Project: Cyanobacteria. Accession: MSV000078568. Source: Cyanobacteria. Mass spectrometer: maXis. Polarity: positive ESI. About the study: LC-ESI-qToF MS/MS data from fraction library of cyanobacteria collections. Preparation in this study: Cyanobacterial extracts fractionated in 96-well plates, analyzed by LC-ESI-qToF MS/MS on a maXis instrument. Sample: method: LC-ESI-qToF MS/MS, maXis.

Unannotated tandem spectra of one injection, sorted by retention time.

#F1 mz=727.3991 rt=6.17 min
strong (>30%): 641.3458 562.7145 617.2684 311.2457 723.4986 469.2763 662.4672 315.0945 435.2132 725.4109

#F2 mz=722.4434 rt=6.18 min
strong (>30%): 151.0783 133.0883 245.1436 391.1922 313.2816 121.0692 148.0728 705.4816 385.2172 476.9762

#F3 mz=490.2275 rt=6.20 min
strong (>30%): 419.1802 442.1927 365.1420 401.1690 406.1835 332.1028 424.1886 427.1679 484.8391 420.1824

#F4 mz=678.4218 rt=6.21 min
strong (>30%): 247.2064 133.0835 291.2278 550.9659
medium (5-30%): 349.2407 177.1164 383.1848 675.3998 152.9870 221.1513

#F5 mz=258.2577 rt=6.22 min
strong (>30%): 256.2988 189.1654 232.9275 239.9617 207.1810 179.9734 217.2535 240.1391 256.2620 163.0258

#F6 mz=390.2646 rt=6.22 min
strong (>30%): 372.6591 325.0977 95.9748 152.0384 229.0896 350.1649 277.2058 318.1817 372.2329 362.1969

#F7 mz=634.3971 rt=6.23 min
strong (>30%): 247.2033 617.4232 259.1202 306.1444 409.0343 174.0656 291.2360 632.4500 306.2071 519.6669

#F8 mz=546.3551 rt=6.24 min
strong (>30%): 529.3723 403.2300
medium (5-30%): 530.3754 465.2503 177.1096 247.2086 186.0829 425.2147 291.2266 137.0634

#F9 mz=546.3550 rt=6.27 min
strong (>30%): 529.3721
medium (5-30%): 133.0859 403.2347 530.3770 465.2467 177.1127 247.2082 156.0816 425.2173 404.2366

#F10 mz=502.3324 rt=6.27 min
strong (>30%): 485.3454 359.2052 486.3498
medium (5-30%): 360.2060 147.0760 381.1904 247.2052 421.2191 184.1093 304.1633

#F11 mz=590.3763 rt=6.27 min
strong (>30%): 573.4019 247.2088
medium (5-30%): 574.3937 135.0800 553.9875 177.1297 587.3806 91.0530 229.0777 174.0211

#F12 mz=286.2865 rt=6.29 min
strong (>30%): 284.1635
medium (5-30%): 284.2956 120.0313 134.0942 160.0240 113.1500 207.0587 220.9353 240.9801 221.0522

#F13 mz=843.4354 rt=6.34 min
strong (>30%): 386.1784 433.3512 841.5121 841.4374 189.1327 451.2025 412.2686 357.1366 581.3988 839.5519

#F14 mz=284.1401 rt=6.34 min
strong (>30%): 149.1352 148.0485 112.9047 233.0697 189.0455 268.2646 143.0505 145.0183 268.7374 282.2213

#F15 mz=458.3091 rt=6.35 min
strong (>30%): 315.1805 441.3201
medium (5-30%): 133.0865 242.9774 316.1804 219.0954 442.3282 436.2640 456.2726 441.2531

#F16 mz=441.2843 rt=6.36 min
strong (>30%): 315.1795
medium (5-30%): 165.0913 209.1195 121.0653 133.0860 291.2318 316.1830 335.2526 247.2062 135.0792

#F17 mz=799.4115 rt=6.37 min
strong (>30%): 373.2474 757.7756 796.4736 305.2227 553.4069 243.1753 598.2011 321.8948 193.1215 175.1359

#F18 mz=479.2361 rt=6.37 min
strong (>30%): 431.2452 433.2004 456.2059 434.2616 381.2049 118.9720 397.1732 421.1317 175.1543 165.0930

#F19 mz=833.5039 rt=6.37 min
strong (>30%): 149.1352 243.9423 773.5527 831.6248 830.4544 177.0503 675.3845 707.7954 237.1706 319.0522

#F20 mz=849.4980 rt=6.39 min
strong (>30%): 789.5461 791.5714
medium (5-30%): 790.5474 807.5197 834.5822 454.7005 413.2833 639.5244 847.5410 349.1791

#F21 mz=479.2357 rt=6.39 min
strong (>30%): 449.2770 434.2568 398.1712 157.0725 456.2056 339.1714 329.1972 444.1964 279.2140 476.3047

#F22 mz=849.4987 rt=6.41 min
strong (>30%): 789.5455 831.5656 790.5412 807.5233
medium (5-30%): 790.6268 226.9553 107.0928 359.2188 393.0397 791.5513

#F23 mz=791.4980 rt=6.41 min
strong (>30%): 132.0901 343.3286 351.2567 269.1711 675.4305 193.1324 265.1706 248.2185 141.0747 567.3635

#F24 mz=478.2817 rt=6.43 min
strong (>30%): 434.2589 435.2623
medium (5-30%): 162.1250 330.2014 476.3103 379.1604 329.1990 449.2745 433.1960 324.1725

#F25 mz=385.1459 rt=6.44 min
strong (>30%): 362.7308 46.0587 233.1917 307.2489 327.2574 141.0888 160.1170 383.2234 373.2469 383.3130

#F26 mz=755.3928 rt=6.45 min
strong (>30%): 751.4976 285.2432 752.9457 752.4993 389.1734 109.0684 305.1007 565.1804 289.1865 607.1203

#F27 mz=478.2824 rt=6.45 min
strong (>30%): 434.2614 449.2769 435.2650
medium (5-30%): 448.2929 379.1579 431.2180 456.2018 329.1537 408.4226 332.9770

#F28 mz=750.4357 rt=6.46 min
strong (>30%): 285.2427 233.1895 506.3891 385.1797 567.2163 698.7604 321.2450 336.1143 748.5512 688.6976

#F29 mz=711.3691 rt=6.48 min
strong (>30%): 708.4832 709.4967 68.0942 256.0860 441.8923 577.5372 709.4261 318.1496 562.3643 478.7545

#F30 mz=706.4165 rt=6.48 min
strong (>30%): 277.2090 309.2368 406.1978 689.4393 289.1840 374.1355 429.2924 369.1868 313.7214 562.0859
